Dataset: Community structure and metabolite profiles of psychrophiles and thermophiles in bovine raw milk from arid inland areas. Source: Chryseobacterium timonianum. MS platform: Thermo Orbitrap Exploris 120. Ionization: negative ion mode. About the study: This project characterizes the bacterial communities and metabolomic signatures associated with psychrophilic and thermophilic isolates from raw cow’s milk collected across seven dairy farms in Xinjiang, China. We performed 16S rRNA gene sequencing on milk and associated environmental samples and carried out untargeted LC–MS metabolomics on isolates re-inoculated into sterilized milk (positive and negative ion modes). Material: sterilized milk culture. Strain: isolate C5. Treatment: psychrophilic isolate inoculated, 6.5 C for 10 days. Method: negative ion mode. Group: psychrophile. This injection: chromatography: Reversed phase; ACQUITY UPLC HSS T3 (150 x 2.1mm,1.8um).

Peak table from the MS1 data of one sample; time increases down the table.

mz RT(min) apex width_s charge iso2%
112.9860 1.90 7.3e4 4 - -
101.0248 1.92 1.0e5 7 - -
112.9866 1.93 6.1e4 2 - -
261.1351 1.94 4.0e4 6 - -
116.0721 1.94 3.5e4 105 - -
128.0357 1.96 4.2e4 22 - -
101.0248 2.03 9.4e4 4 - -
160.9766 2.07 4.2e4 149 - -
113.0248 2.08 2.2e4 8 - -
272.9598 2.09 4.2e4 62 - -
101.0248 2.13 1.0e5 6 - -
117.9291 2.14 1.2e5 3 - -
402.9176 2.14 3.6e4 104 - -
290.9344 2.17 2.0e4 130 - -
112.9866 2.20 4.4e4 2 - -
113.0248 2.21 2.4e4 47 - -
101.0248 2.26 9.4e4 4 - -
289.9386 2.28 2.4e4 143 - -
117.9291 2.30 1.1e5 3 - -
101.0248 2.31 9.4e4 3 - -
112.9860 2.32 6.2e4 4 - -
159.9794 2.32 3.3e4 132 - -
117.9291 2.33 1.2e5 29 - -
130.9840 2.36 3.9e4 88 1 -
444.9800 2.36 2.2e4 157 - -
101.0248 2.38 9.2e4 2 - -
171.1033 2.38 3.8e4 12 - -
288.9373 2.43 1.3e5 165 - -
101.0248 2.47 9.3e4 6 - -
122.0252 2.51 4.6e4 41 - -
101.0248 2.52 8.9e4 2 - -
128.0357 2.52 4.0e4 27 - -
112.9860 2.62 6.5e4 4 - -
122.0251 2.66 4.0e4 5 - -
112.9865 2.67 5.0e4 2 - -
101.0248 2.69 8.9e4 3 - -
372.9024 2.71 2.3e4 108 - -
114.9344 2.77 5.1e4 9 - -
101.0248 2.79 9.0e4 6 - -
111.0204 2.80 5.1e4 23 - -
117.9290 2.82 1.0e5 3 - -
114.9344 2.87 4.2e4 5 - -
101.0248 2.88 9.6e4 5 - -
128.0357 2.88 3.9e4 27 - -
111.0204 2.92 4.9e4 5 - -
116.0721 2.92 3.0e4 7 - -
178.9494 2.94 2.3e4 90 - -
143.9161 2.97 1.4e5 56 - -
101.0248 2.97 8.7e4 3 - -
101.0247 3.00 8.6e4 1 - -
101.0248 3.02 8.8e4 2 - -
304.9149 3.05 1.3e5 114 - -
122.0251 3.06 4.1e4 25 1 -
146.9616 3.07 7.4e4 182 - -
460.9575 3.10 2.3e4 99 - -
116.0721 3.13 3.2e4 19 - -
112.9860 3.13 6.2e4 10 - -
434.8730 3.13 3.5e4 70 - -
101.0248 3.14 8.6e4 3 - -
111.0204 3.17 5.1e4 17 - -
452.8459 3.17 2.1e4 62 - -
101.0248 3.19 8.7e4 3 - -
418.8955 3.19 6.0e4 119 - -
101.0248 3.22 9.2e4 4 - -
324.8831 3.24 1.6e4 87 - -
182.0464 3.25 1.2e5 31 1 -
122.0252 3.28 4.0e4 7 - -
301.0000 3.28 3.2e4 26 1 -
143.9161 3.32 1.4e5 17 - -
101.0248 3.32 9.0e4 4 - -
146.9238 3.32 3.2e4 124 - -
101.0248 3.36 8.7e4 2 - -
130.9840 3.38 3.0e4 66 - -
101.0248 3.40 9.0e4 5 - -
130.0878 3.42 6.0e4 72 - -
122.0252 3.44 4.1e4 15 1 -
192.9294 3.46 2.9e4 147 - -
101.0248 3.46 8.4e4 1 - -
102.9340 3.47 2.1e4 80 - -
436.8681 3.48 2.1e4 76 - -
229.1452 3.48 2.2e4 5 - -
101.0248 3.50 8.3e4 4 - -
111.0204 3.52 5.2e4 25 - -
214.1455 3.54 5.2e4 3 1 -
112.9860 3.54 5.6e4 6 - -
276.9199 3.54 1.7e4 96 - -
101.0248 3.55 9.0e4 6 - -
289.0397 3.55 2.4e4 3 - -
143.9161 3.55 1.5e5 25 - -
148.9193 3.55 1.7e4 64 - -
183.0052 3.58 3.1e4 4 - -
335.0784 3.58 1.9e4 3 - -
122.0251 3.60 4.2e4 5 - -
207.0779 3.60 1.6e4 3 - -
117.9291 3.64 1.0e5 39 - -
101.0248 3.65 8.6e4 2 - -
114.9345 3.66 5.3e4 37 - -
101.0248 3.67 9.0e4 4 - -
491.1419 3.67 1.6e4 3 - -
230.9976 3.69 2.0e4 3 - -
